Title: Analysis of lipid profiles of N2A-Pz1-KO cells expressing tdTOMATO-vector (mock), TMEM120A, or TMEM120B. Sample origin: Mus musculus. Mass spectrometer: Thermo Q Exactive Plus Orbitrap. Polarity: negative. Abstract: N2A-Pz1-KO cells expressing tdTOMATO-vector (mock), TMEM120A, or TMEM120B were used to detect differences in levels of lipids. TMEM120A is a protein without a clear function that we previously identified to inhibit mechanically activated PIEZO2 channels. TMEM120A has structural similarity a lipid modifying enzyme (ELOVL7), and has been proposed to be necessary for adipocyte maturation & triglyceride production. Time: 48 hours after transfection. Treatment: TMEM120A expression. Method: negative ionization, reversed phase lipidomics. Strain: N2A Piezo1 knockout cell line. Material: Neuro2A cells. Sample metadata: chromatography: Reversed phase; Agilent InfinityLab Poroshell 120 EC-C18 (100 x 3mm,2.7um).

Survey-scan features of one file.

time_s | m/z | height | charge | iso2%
898 | 624.1064 | 6.6e4 | - | -
898 | 868.6451 | 6.6e4 | - | -
898 | 820.6064 | 6.5e4 | 1 | -
898 | 651.9122 | 5.2e4 | - | -
898 | 653.6200 | 4.9e4 | - | -
898 | 769.5606 | 4.8e4 | - | -
898 | 639.5569 | 2.0e5 | 1 | -
898 | 916.7039 | 1.9e5 | 1 | -
898 | 812.6557 | 1.1e5 | - | -
898 | 695.5410 | 1.0e5 | 1 | -
898 | 769.6013 | 7.6e4 | - | -
898 | 880.6603 | 6.6e4 | - | -
898 | 994.7476 | 6.0e4 | - | -
898 | 315.2539 | 5.6e4 | - | -
899 | 819.8305 | 1.2e5 | 1 | -
899 | 847.8637 | 1.1e5 | - | -
899 | 1135.3315 | 1.0e5 | - | -
899 | 519.3477 | 8.6e4 | - | -
899 | 432.8677 | 8.5e4 | - | -
899 | 461.0146 | 6.4e4 | - | -
899 | 297.2798 | 6.0e4 | - | -
899 | 933.7279 | 1.7e5 | - | -
899 | 687.6080 | 1.6e5 | - | -
899 | 733.5995 | 1.3e5 | - | -
899 | 809.6183 | 1.3e5 | - | -
899 | 648.6199 | 1.1e5 | - | -
899 | 966.7207 | 9.1e4 | - | -
899 | 412.2857 | 5.2e4 | - | -
899 | 890.6885 | 4.2e4 | - | -
900 | 743.6418 | 2.7e5 | - | -
900 | 723.5718 | 1.8e5 | - | -
900 | 648.6309 | 1.4e5 | 1 | -
900 | 1129.5943 | 8.8e4 | - | -
900 | 831.8189 | 8.3e4 | 1 | -
900 | 669.5672 | 6.6e4 | - | -
900 | 980.7360 | 6.4e4 | - | -
900 | 1148.3391 | 6.2e4 | 2 | -
900 | 698.9740 | 5.8e4 | - | -
900 | 438.4396 | 5.2e4 | - | -
900 | 257.2398 | 1.2e5 | - | -
900 | 1013.7264 | 1.1e5 | 1 | -
900 | 780.5833 | 9.5e4 | 1 | -
900 | 987.7111 | 5.8e4 | - | -
900 | 871.6297 | 4.3e4 | - | -
901 | 907.6783 | 1.8e5 | 1 | -
901 | 725.4951 | 1.3e5 | 2 | -
901 | 676.6264 | 8.9e4 | - | -
901 | 848.8665 | 6.8e4 | - | -
901 | 878.6672 | 6.7e4 | - | -
901 | 891.6865 | 5.0e4 | - | -
901 | 255.1602 | 4.1e4 | - | -
901 | 650.6090 | 1.8e5 | 1 | -
901 | 490.8917 | 1.3e5 | - | -
901 | 993.7392 | 1.3e5 | - | -
901 | 460.3300 | 7.2e4 | - | -
901 | 721.5992 | 6.0e4 | - | -
901 | 855.6709 | 5.2e4 | - | -
901 | 1150.3499 | 5.1e4 | - | -
901 | 810.6190 | 5.0e4 | - | -
901 | 981.7389 | 4.2e4 | - | -
902 | 549.5610 | 2.6e5 | 1 | -
902 | 692.6574 | 1.9e5 | 1 | -
902 | 700.4860 | 1.7e5 | - | -
902 | 744.6446 | 1.5e5 | - | -
902 | 790.6561 | 8.1e4 | 1 | -
902 | 714.6354 | 5.8e4 | - | -
902 | 686.6042 | 3.0e5 | - | -
902 | 906.6755 | 2.2e5 | - | -
902 | 659.5832 | 8.2e4 | - | -
902 | 696.5878 | 5.5e4 | - | -
902 | 793.5811 | 4.5e4 | - | -
902 | 737.6423 | 4.4e4 | - | -
902 | 479.0245 | 4.0e4 | - | -
902 | 902.7444 | 4.0e4 | - | -
903 | 734.6673 | 2.8e5 | 1 | -
903 | 1012.7229 | 2.1e5 | - | -
903 | 808.6150 | 2.0e5 | - | -
903 | 992.7360 | 1.8e5 | - | -
903 | 1026.8210 | 1.7e5 | 1 | -
903 | 213.1496 | 7.3e4 | - | -
903 | 1130.5971 | 5.8e4 | - | -
903 | 253.1446 | 5.7e4 | - | -
903 | 201.1132 | 4.1e4 | - | -
903 | 288.9942 | 1.2e5 | - | -
903 | 734.6030 | 9.8e4 | - | -
903 | 854.6678 | 7.2e4 | - | -
903 | 689.5504 | 7.2e4 | - | -
903 | 267.1437 | 6.2e4 | - | -
903 | 728.5606 | 5.1e4 | - | -
903 | 820.6058 | 4.8e4 | - | -
904 | 594.9634 | 7.3e4 | - | -
904 | 688.5550 | 6.1e4 | - | -
904 | 477.0274 | 5.0e4 | - | -
904 | 686.5841 | 4.0e4 | - | -
904 | 1025.8177 | 2.4e5 | - | -
904 | 933.6934 | 2.4e5 | - | -
904 | 259.9993 | 1.9e5 | - | -
904 | 1150.3519 | 6.1e4 | - | -
904 | 595.5417 | 5.0e4 | - | -
904 | 746.5615 | 4.2e4 | - | -
